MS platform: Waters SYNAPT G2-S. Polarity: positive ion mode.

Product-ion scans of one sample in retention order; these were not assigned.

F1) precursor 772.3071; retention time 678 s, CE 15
m/z 184.0753 relInt 1000
m/z 770.6914 relInt 591
m/z 770.7509 relInt 583
m/z 375.2366 relInt 575
m/z 680.4210 relInt 515
m/z 763.6144 relInt 495
m/z 504.1142 relInt 474
m/z 89.0600 relInt 415
m/z 761.6846 relInt 410
m/z 762.8142 relInt 390
m/z 698.7797 relInt 386
m/z 352.9984 relInt 378
m/z 737.8552 relInt 366
m/z 717.1370 relInt 358

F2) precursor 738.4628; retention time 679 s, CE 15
m/z 738.4711 relInt 1000
m/z 738.4551 relInt 622
m/z 718.7986 relInt 425
m/z 720.8802 relInt 389
m/z 708.8032 relInt 322
m/z 539.3295 relInt 302
m/z 647.8924 relInt 293
m/z 726.8569 relInt 272
m/z 732.8324 relInt 242
m/z 597.6913 relInt 233
m/z 704.6041 relInt 231
m/z 527.6812 relInt 222
m/z 89.0600 relInt 220
m/z 498.6511 relInt 210

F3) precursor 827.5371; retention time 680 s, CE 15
m/z 797.4719 relInt 1000
m/z 787.5424 relInt 908
m/z 767.4922 relInt 829
m/z 815.1221 relInt 823
m/z 698.7283 relInt 695
m/z 804.0206 relInt 695
m/z 807.8774 relInt 677
m/z 799.3445 relInt 652
m/z 789.7327 relInt 579
m/z 790.8881 relInt 573
m/z 177.1128 relInt 561
m/z 817.7129 relInt 555
m/z 806.5502 relInt 549
m/z 819.9330 relInt 530

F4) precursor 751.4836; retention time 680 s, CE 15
m/z 749.8715 relInt 1000
m/z 725.9738 relInt 971
m/z 547.5970 relInt 935
m/z 495.9051 relInt 870
m/z 668.6804 relInt 848
m/z 588.1091 relInt 826
m/z 710.4222 relInt 768
m/z 708.9478 relInt 754
m/z 559.0176 relInt 717
m/z 690.4138 relInt 710
m/z 191.1269 relInt 667
m/z 650.4193 relInt 667
m/z 740.8710 relInt 667
m/z 723.4316 relInt 659

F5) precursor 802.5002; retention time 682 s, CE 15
m/z 802.5005 relInt 1000
m/z 790.5099 relInt 445
m/z 717.4103 relInt 229
m/z 788.2842 relInt 214
m/z 89.0593 relInt 198
m/z 788.8173 relInt 195
m/z 770.1350 relInt 186
m/z 782.9993 relInt 171
m/z 576.6903 relInt 149
m/z 780.1375 relInt 146
m/z 737.9531 relInt 138
m/z 771.3355 relInt 138
m/z 791.6324 relInt 138
m/z 660.1855 relInt 135

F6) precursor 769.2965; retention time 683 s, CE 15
m/z 767.6761 relInt 1000
m/z 184.0730 relInt 876
m/z 755.4896 relInt 552
m/z 760.9846 relInt 503
m/z 758.3907 relInt 457
m/z 708.6246 relInt 415
m/z 753.6434 relInt 396
m/z 524.8087 relInt 373
m/z 755.8865 relInt 368
m/z 767.6369 relInt 354
m/z 505.3270 relInt 347
m/z 755.6705 relInt 339
m/z 688.2234 relInt 332
m/z 756.0640 relInt 332

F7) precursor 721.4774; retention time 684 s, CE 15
m/z 711.8798 relInt 1000
m/z 685.8853 relInt 685
m/z 675.6713 relInt 612
m/z 660.5995 relInt 582
m/z 714.5711 relInt 548
m/z 717.2096 relInt 539
m/z 380.2254 relInt 505
m/z 551.3387 relInt 505
m/z 716.2635 relInt 500
m/z 694.0421 relInt 462
m/z 189.1504 relInt 449
m/z 499.4239 relInt 423
m/z 592.1210 relInt 419
m/z 719.1170 relInt 407

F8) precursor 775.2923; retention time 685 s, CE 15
m/z 720.7040 relInt 1000
m/z 762.3239 relInt 923
m/z 184.0709 relInt 865
m/z 184.0771 relInt 745
m/z 710.5836 relInt 744
m/z 775.3019 relInt 739
m/z 558.3476 relInt 662
m/z 762.4567 relInt 645
m/z 730.4470 relInt 567
m/z 567.0697 relInt 534
m/z 565.8436 relInt 528
m/z 567.6077 relInt 522
m/z 560.3710 relInt 517
m/z 773.6813 relInt 511

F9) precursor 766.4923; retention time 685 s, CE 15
m/z 766.4952 relInt 1000
m/z 740.9614 relInt 432
m/z 722.5828 relInt 404
m/z 649.5552 relInt 340
m/z 745.8093 relInt 327
m/z 756.6846 relInt 322
m/z 654.3978 relInt 296
m/z 184.0779 relInt 281
m/z 738.1627 relInt 279
m/z 583.9496 relInt 266
m/z 755.8928 relInt 266
m/z 744.9787 relInt 235
m/z 89.0606 relInt 233
m/z 764.7286 relInt 228

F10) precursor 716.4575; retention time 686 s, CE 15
m/z 716.4568 relInt 1000
m/z 660.0744 relInt 811
m/z 270.2171 relInt 702
m/z 692.8972 relInt 695
m/z 689.4168 relInt 688
m/z 656.4168 relInt 681
m/z 666.2117 relInt 681
m/z 442.7572 relInt 673
m/z 704.1024 relInt 666
m/z 621.7733 relInt 659
m/z 542.3363 relInt 644
m/z 133.0849 relInt 608
m/z 669.5450 relInt 608
m/z 493.7986 relInt 593

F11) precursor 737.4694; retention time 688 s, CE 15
m/z 709.4428 relInt 1000
m/z 697.4192 relInt 803
m/z 694.7675 relInt 650
m/z 692.1435 relInt 640
m/z 697.8472 relInt 621
m/z 617.6634 relInt 576
m/z 726.9373 relInt 517
m/z 728.1688 relInt 502
m/z 737.4589 relInt 483
m/z 568.6873 relInt 478
m/z 656.0799 relInt 453
m/z 727.9939 relInt 443
m/z 612.5513 relInt 439
m/z 726.6139 relInt 434

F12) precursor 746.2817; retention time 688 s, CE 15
m/z 746.2808 relInt 1000
m/z 723.4517 relInt 699
m/z 184.0736 relInt 672
m/z 699.9415 relInt 463
m/z 562.3416 relInt 451
m/z 637.3542 relInt 418
m/z 580.3666 relInt 400
m/z 734.2594 relInt 393
m/z 735.4731 relInt 393
m/z 732.4507 relInt 389
m/z 589.3519 relInt 382
m/z 691.5865 relInt 382
m/z 695.7191 relInt 371
m/z 390.9825 relInt 349

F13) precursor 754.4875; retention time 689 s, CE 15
m/z 742.9935 relInt 1000
m/z 722.7118 relInt 820
m/z 743.8753 relInt 807
m/z 743.4519 relInt 787
m/z 745.3228 relInt 767
m/z 626.4135 relInt 707
m/z 635.4088 relInt 693
m/z 604.7679 relInt 686
m/z 713.4537 relInt 674
m/z 743.8633 relInt 653
m/z 554.3219 relInt 613
m/z 731.1158 relInt 607
m/z 680.0173 relInt 593
m/z 687.7704 relInt 573

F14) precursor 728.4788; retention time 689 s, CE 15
m/z 679.7657 relInt 1000
m/z 614.8918 relInt 795
m/z 713.4471 relInt 771
m/z 674.7652 relInt 700
m/z 661.1558 relInt 656
m/z 487.9119 relInt 621
m/z 596.0410 relInt 608
m/z 714.4567 relInt 590
m/z 89.0589 relInt 560
m/z 718.6281 relInt 560
m/z 616.3577 relInt 548
m/z 690.1838 relInt 542
m/z 726.9721 relInt 512
m/z 717.4404 relInt 494

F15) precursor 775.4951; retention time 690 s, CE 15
m/z 775.4932 relInt 1000
m/z 758.9122 relInt 916
m/z 184.0724 relInt 849
m/z 762.6243 relInt 776
m/z 450.0277 relInt 758
m/z 430.2833 relInt 697
m/z 701.9424 relInt 666
m/z 717.4589 relInt 599
m/z 752.6535 relInt 592
m/z 490.3049 relInt 541
m/z 89.0601 relInt 519
m/z 744.0554 relInt 507
m/z 714.6614 relInt 495
m/z 744.4802 relInt 493

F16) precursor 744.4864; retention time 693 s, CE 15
m/z 616.5612 relInt 1000
m/z 171.0411 relInt 970
m/z 736.3026 relInt 733
m/z 716.4465 relInt 710
m/z 739.2343 relInt 668
m/z 603.4957 relInt 663
m/z 719.0526 relInt 639
m/z 735.7136 relInt 639
m/z 736.1269 relInt 627
m/z 650.1890 relInt 603
m/z 728.0048 relInt 603
m/z 527.5706 relInt 580
m/z 695.4379 relInt 568
m/z 740.4814 relInt 562

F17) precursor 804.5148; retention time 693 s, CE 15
m/z 804.5077 relInt 1000
m/z 184.0746 relInt 920
m/z 253.1597 relInt 682
m/z 602.8560 relInt 682
m/z 582.7039 relInt 620
m/z 802.1877 relInt 615
m/z 781.0091 relInt 590
m/z 766.6301 relInt 578
m/z 456.7844 relInt 553
m/z 793.9633 relInt 541
m/z 574.6731 relInt 535
m/z 802.9230 relInt 535
m/z 676.0148 relInt 510
m/z 627.0414 relInt 498

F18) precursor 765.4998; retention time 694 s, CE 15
m/z 505.5661 relInt 1000
m/z 752.6842 relInt 830
m/z 763.8815 relInt 650
m/z 512.2722 relInt 640
m/z 643.7944 relInt 620
m/z 532.8400 relInt 565
m/z 611.4016 relInt 545
m/z 757.6514 relInt 535
m/z 572.1681 relInt 520
m/z 763.9896 relInt 515
m/z 765.4926 relInt 490
m/z 749.5114 relInt 445
m/z 755.6360 relInt 440
m/z 653.9303 relInt 415

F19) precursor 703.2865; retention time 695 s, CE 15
m/z 694.4299 relInt 1000
m/z 184.0752 relInt 691
m/z 667.8712 relInt 639
m/z 692.4308 relInt 531
m/z 459.9641 relInt 500
m/z 442.8621 relInt 481
m/z 578.7513 relInt 481
m/z 364.7345 relInt 468
m/z 606.1328 relInt 437
m/z 537.3368 relInt 411
m/z 89.0616 relInt 380
m/z 336.4117 relInt 380
m/z 624.8924 relInt 373
m/z 217.1774 relInt 367

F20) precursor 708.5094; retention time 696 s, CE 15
m/z 495.2662 relInt 1000
m/z 551.3272 relInt 619
m/z 663.4547 relInt 609
m/z 607.3890 relInt 579
m/z 496.2701 relInt 385
m/z 664.4567 relInt 380
m/z 608.3932 relInt 284
m/z 439.2069 relInt 272
m/z 663.4419 relInt 268
m/z 552.3317 relInt 243
m/z 383.1405 relInt 239
m/z 439.1971 relInt 237
m/z 440.2058 relInt 177
m/z 665.4578 relInt 103

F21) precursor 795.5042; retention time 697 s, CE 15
m/z 666.7341 relInt 1000
m/z 612.8874 relInt 896
m/z 721.2351 relInt 822
m/z 795.5070 relInt 812
m/z 650.2411 relInt 770
m/z 650.1815 relInt 763
m/z 767.8354 relInt 748
m/z 499.9782 relInt 644
m/z 684.9461 relInt 644
m/z 764.9886 relInt 644
m/z 779.5141 relInt 644
m/z 742.0463 relInt 629
m/z 184.0743 relInt 620
m/z 352.8340 relInt 593

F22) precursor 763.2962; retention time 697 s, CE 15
m/z 513.1494 relInt 1000
m/z 744.9872 relInt 684
m/z 752.8718 relInt 632
m/z 373.2244 relInt 521
m/z 705.8376 relInt 485
m/z 678.0146 relInt 479
m/z 392.2423 relInt 474
m/z 719.4670 relInt 474
m/z 640.9062 relInt 444
m/z 544.0839 relInt 439
m/z 668.9413 relInt 439
m/z 417.2534 relInt 409
m/z 267.8375 relInt 404
m/z 560.5880 relInt 404

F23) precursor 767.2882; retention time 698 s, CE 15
m/z 184.0743 relInt 1000
m/z 748.7713 relInt 867
m/z 639.6387 relInt 859
m/z 447.2542 relInt 779
m/z 468.4023 relInt 770
m/z 526.3120 relInt 761
m/z 423.2479 relInt 717
m/z 446.2676 relInt 682
m/z 757.9747 relInt 672
m/z 750.4849 relInt 655
m/z 593.0158 relInt 629
m/z 747.3630 relInt 629
m/z 761.4736 relInt 629
m/z 763.8642 relInt 611

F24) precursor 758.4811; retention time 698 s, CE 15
m/z 184.0734 relInt 1000
m/z 758.4859 relInt 132
m/z 185.0777 relInt 123
m/z 617.7394 relInt 100
m/z 744.6664 relInt 100
m/z 210.0390 relInt 99
m/z 518.6536 relInt 94
m/z 568.6725 relInt 87
m/z 611.2438 relInt 86
m/z 715.7053 relInt 84
m/z 588.0288 relInt 76
m/z 384.9820 relInt 73
m/z 433.2396 relInt 72
m/z 584.8810 relInt 72

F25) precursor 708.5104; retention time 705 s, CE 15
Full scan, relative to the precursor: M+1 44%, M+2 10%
m/z 495.2650 relInt 1000
m/z 663.4521 relInt 683
m/z 551.3279 relInt 533
m/z 607.3903 relInt 498
m/z 439.2028 relInt 469
m/z 496.2678 relInt 349
m/z 664.4553 relInt 333
m/z 608.3938 relInt 231
m/z 552.3298 relInt 207
m/z 383.1400 relInt 179
m/z 440.2066 relInt 134
m/z 327.0782 relInt 105
m/z 665.4561 relInt 79
m/z 708.5091 relInt 77

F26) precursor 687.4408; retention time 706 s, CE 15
m/z 687.4411 relInt 1000
m/z 463.3001 relInt 69
m/z 654.7468 relInt 51
m/z 598.0399 relInt 43
m/z 521.5770 relInt 40
m/z 529.0020 relInt 33
m/z 425.2463 relInt 29
m/z 524.8290 relInt 28
m/z 627.3813 relInt 28
m/z 227.1239 relInt 27
m/z 640.8973 relInt 27
m/z 683.6744 relInt 26
m/z 683.7683 relInt 26
m/z 535.9973 relInt 25

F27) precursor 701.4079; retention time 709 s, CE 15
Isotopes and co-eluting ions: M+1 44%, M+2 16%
m/z 701.4080 relInt 1000
m/z 670.7551 relInt 55
m/z 495.2597 relInt 33
m/z 184.0711 relInt 27
m/z 689.2263 relInt 25
m/z 543.0116 relInt 23
m/z 442.0185 relInt 23
m/z 588.3586 relInt 23
m/z 689.0896 relInt 21
m/z 627.4026 relInt 21
m/z 573.6652 relInt 20
m/z 574.3784 relInt 20
m/z 634.7596 relInt 19
m/z 116.1185 relInt 19

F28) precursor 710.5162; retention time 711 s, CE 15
m/z 496.2690 relInt 1000
m/z 664.4531 relInt 938
m/z 608.3938 relInt 553
m/z 552.3291 relInt 434
m/z 495.2653 relInt 240
m/z 440.2090 relInt 227
m/z 609.3973 relInt 225
m/z 664.4680 relInt 195
m/z 384.1427 relInt 191
m/z 439.2031 relInt 180
m/z 665.4511 relInt 164
m/z 497.2744 relInt 150
m/z 607.3779 relInt 141
m/z 495.2562 relInt 117

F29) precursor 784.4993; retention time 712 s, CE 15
m/z 184.0711 relInt 1000
m/z 184.0769 relInt 850
m/z 768.4709 relInt 619
m/z 784.4961 relInt 530
m/z 759.7136 relInt 470
m/z 474.9611 relInt 448
m/z 695.4344 relInt 422
m/z 782.5143 relInt 362
m/z 733.9282 relInt 358
m/z 710.4576 relInt 339
m/z 461.8520 relInt 306
m/z 73.0658 relInt 298
m/z 244.1713 relInt 298
m/z 775.3401 relInt 295

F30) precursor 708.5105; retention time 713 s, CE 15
m/z 495.2660 relInt 1000
m/z 439.2036 relInt 825
m/z 607.3897 relInt 661
m/z 663.4462 relInt 549
m/z 551.3320 relInt 521
m/z 496.2693 relInt 459
m/z 551.3214 relInt 410
m/z 552.3317 relInt 394
m/z 664.4573 relInt 354
m/z 608.3903 relInt 341
m/z 663.4604 relInt 323
m/z 495.2544 relInt 281
m/z 665.4602 relInt 199
m/z 708.5103 relInt 193
